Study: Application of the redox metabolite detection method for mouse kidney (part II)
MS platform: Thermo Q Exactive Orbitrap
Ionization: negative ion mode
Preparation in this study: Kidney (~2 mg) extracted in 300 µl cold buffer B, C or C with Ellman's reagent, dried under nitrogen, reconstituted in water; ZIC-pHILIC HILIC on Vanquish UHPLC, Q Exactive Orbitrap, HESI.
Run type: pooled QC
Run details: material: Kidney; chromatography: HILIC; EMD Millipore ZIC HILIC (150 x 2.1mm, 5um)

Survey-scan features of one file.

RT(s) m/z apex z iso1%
260 96.985 1.2e5 - -
260 259.018 7.8e4 - -
260 352.991 7.4e4 - -
260 240.871 5.4e4 - -
260 257.240 3.9e4 - -
261 158.127 1.1e5 - -
261 163.113 8.1e4 - -
261 213.186 8.0e4 - -
261 239.060 7.9e4 - -
261 538.885 6.9e4 - -
261 221.155 5.9e4 - -
261 182.995 5.7e4 - -
261 352.015 5.6e4 - -
261 336.899 5.6e4 - -
261 456.887 4.9e4 - -
261 233.982 4.7e4 - -
263 182.964 1.2e5 - -
263 197.977 8.1e4 - -
263 94.993 7.1e4 - -
263 129.031 5.2e4 - -
263 197.982 5.2e4 - -
263 227.129 4.6e4 - -
264 205.160 1.7e5 - -
264 459.327 6.0e4 - -
264 131.035 5.4e4 - -
264 239.129 3.8e4 - -
266 122.968 3.3e5 - -
266 86.000 2.2e5 - -
266 269.249 1.6e5 - -
266 112.986 1.3e5 - -
266 117.056 1.2e5 - -
266 763.566 9.8e4 - -
266 161.009 9.4e4 - -
266 105.989 7.7e4 - -
266 183.103 5.3e4 - -
266 562.905 4.6e4 - -
266 169.123 3.8e4 - -
267 254.221 1.2e5 - -
267 553.004 8.8e4 - -
267 169.087 7.2e4 - -
267 141.092 6.9e4 - -
267 165.997 6.6e4 - -
267 234.158 4.7e4 - -
267 166.957 4.5e4 - -
269 267.233 1.1e5 - -
269 182.010 8.7e4 - -
269 365.992 8.4e4 - -
269 254.698 7.0e4 - -
269 155.108 7.0e4 - -
269 145.123 6.9e4 - -
269 168.013 6.9e4 - -
269 207.045 6.8e4 - -
269 137.024 6.8e4 - -
269 207.139 6.8e4 - -
269 220.147 6.0e4 - -
269 191.108 5.6e4 - -
269 170.082 5.3e4 - -
269 556.327 5.2e4 - -
269 149.097 5.2e4 - -
269 395.008 5.1e4 - -
269 114.020 4.3e4 - -
269 236.105 4.2e4 - -
270 129.092 2.3e5 - -
270 230.008 1.7e5 - -
270 199.018 1.4e5 - -
270 183.000 1.2e5 - -
270 269.039 1.0e5 - -
270 427.940 8.5e4 - -
270 818.560 7.1e4 - -
270 126.986 7.0e4 - -
270 112.999 6.7e4 - -
270 147.066 6.3e4 - -
270 257.925 6.1e4 - -
270 199.098 5.4e4 - -
270 277.944 4.7e4 - -
270 269.212 3.7e4 - -
272 384.975 2.8e5 1 15
272 217.020 1.1e5 - -
272 125.900 8.2e4 - -
272 248.023 8.0e4 - -
272 297.883 6.8e4 - -
272 179.989 6.1e4 - -
272 764.570 5.7e4 - -
272 380.906 5.2e4 - -
272 156.943 4.8e4 - -
272 135.051 4.1e4 - -
273 245.015 3.4e5 1 15
273 726.996 2.4e5 1 35
273 277.009 1.8e5 - -
273 319.003 1.1e5 - -
273 181.051 1.0e5 - -
273 135.045 8.2e4 - -
273 119.050 6.8e4 - -
273 518.947 6.0e4 - -
273 99.045 5.7e4 - -
273 123.009 4.6e4 - -
273 123.056 4.4e4 - -
273 203.995 3.8e4 - -
274 561.991 3.8e4 - -
275 180.993 1.5e5 - -
275 235.121 1.2e5 - -
275 287.041 1.1e5 - -
275 257.996 8.6e4 - -
275 794.560 7.5e4 - -
275 170.020 7.0e4 - -
275 174.077 5.4e4 - -
275 72.993 5.3e4 - -
275 172.143 5.1e4 - -
275 149.061 4.7e4 - -
275 240.871 4.4e4 - -
275 91.040 4.0e4 - -
275 194.082 3.9e4 - -
276 166.018 2.2e5 - -
276 138.942 1.0e5 - -
276 424.967 9.9e4 - -
276 416.093 8.0e4 - -
276 161.009 5.7e4 - -
276 127.076 5.5e4 - -
276 127.040 4.9e4 - -
278 145.051 3.3e5 - -
278 166.957 4.5e4 - -
278 167.058 4.5e4 - -
278 159.066 3.9e4 - -
278 262.153 3.8e4 - -
279 123.015 1.1e5 - -
279 238.128 7.0e4 - -
279 852.582 7.0e4 - -
279 309.174 5.9e4 - -
279 464.992 3.9e4 - -
281 153.992 1.7e5 - -
281 146.025 5.8e4 - -
281 193.008 4.7e4 - -
281 201.113 3.7e4 - -
282 414.097 2.2e5 - -
282 93.035 1.8e5 - -
282 94.977 8.5e4 - -
282 160.949 8.0e4 - -
282 98.025 6.7e4 - -
282 227.071 5.7e4 - -
282 114.020 5.2e4 - -
282 266.151 4.9e4 - -
282 202.036 4.6e4 - -
282 77.970 4.4e4 - -
282 628.877 4.0e4 - -
282 269.212 3.7e4 - -
283 607.063 5.0e4 1 49
284 105.936 2.3e5 - -
284 112.052 2.0e5 - -
284 299.034 1.7e5 - -
284 116.929 1.2e5 - -
284 410.150 7.6e4 - -
284 232.925 7.3e4 - -
284 866.561 5.2e4 - -
284 194.082 5.0e4 - -
284 137.967 4.6e4 - -
284 146.966 4.4e4 - -
284 820.575 4.1e4 - -
284 116.080 4.0e4 - -
284 238.870 3.9e4 - -
285 244.986 5.8e4 - -
285 277.944 4.7e4 - -
285 415.100 4.7e4 - -
285 111.045 4.4e4 - -
285 367.358 3.8e4 - -
287 96.977 3.5e5 - -
287 265.148 3.2e5 - -
287 131.035 5.8e4 - -
287 241.145 5.4e4 - -
287 112.017 5.1e4 - -
287 221.182 4.5e4 - -
287 159.103 4.1e4 - -
288 220.936 6.5e4 - -
288 94.984 7.6e4 - -
288 88.988 4.8e4 - -
288 223.028 4.8e4 - -
288 280.903 4.2e4 - -
288 166.015 3.7e4 - -
290 170.082 5.2e4 - -
290 168.013 5.0e4 - -
290 213.992 4.8e4 - -
290 257.240 4.7e4 - -
290 186.041 4.0e4 - -
290 174.077 3.9e4 - -
291 413.084 1.5e5 - -
291 425.014 6.6e4 - -
291 178.018 5.7e4 - -
291 386.983 3.9e4 - -
291 764.568 3.9e4 - -
291 196.867 3.8e4 - -
292 467.052 4.2e4 - -
293 279.039 2.4e5 - -
293 307.062 2.3e5 1 28
293 281.036 1.0e5 - -
293 569.255 4.6e4 - -
293 365.047 4.6e4 - -
293 146.966 4.4e4 - -
293 194.869 4.1e4 - -
293 381.007 4.0e4 - -
294 555.239 4.0e4 - -
294 281.018 8.8e4 - -
